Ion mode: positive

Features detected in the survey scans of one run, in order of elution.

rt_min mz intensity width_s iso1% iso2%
17.78 596.506 1.7e2 5 - -
17.78 511.484 1.5e2 33 - -
17.78 673.576 1.3e2 5 - -
17.78 397.340 1.2e2 13 - -
17.78 411.354 1.1e2 25 - -
17.78 441.325 9.9e1 6 - -
17.78 450.388 9.9e1 4 - -
17.78 486.389 9.4e1 6 - -
17.78 1045.890 6.8e1 3 - -
17.79 526.421 1.6e2 5 - -
17.79 366.317 1.4e2 12 - -
17.79 596.604 1.3e2 5 - -
17.80 675.592 1.2e2 3 - -
17.80 445.791 9.7e1 4 - -
17.80 635.621 8.6e1 5 - -
17.81 111.523 1.7e2 2 - -
17.81 112.519 1.3e2 2 - -
17.82 419.782 6.1e1 2 - -
17.83 142.926 1.6e2 3 - -
17.83 183.957 1.4e2 3 - -
17.83 313.898 4.9e1 3 - -
17.84 133.928 1.7e2 3 - -
17.84 146.981 1.6e2 3 - -
17.84 189.959 4.9e1 3 - -
17.85 284.834 1.2e2 3 - -
17.85 267.835 3.7e1 2 - -
17.86 300.894 1.0e2 10 - -
17.86 199.981 7.3e1 3 - -
17.86 148.938 6.1e1 4 - -
17.87 158.004 1.3e2 12 - -
17.87 130.009 9.3e1 11 - -
17.87 291.857 5.5e1 4 - -
17.87 178.991 3.8e1 6 - -
17.88 316.868 3.9e1 6 - -
17.88 242.885 3.9e1 7 - -
17.88 421.783 3.6e1 3 - -
17.88 213.888 3.4e1 5 - -
17.88 277.860 7.5e1 5 - -
17.88 305.870 7.2e1 5 - -
17.88 326.877 6.0e1 5 - -
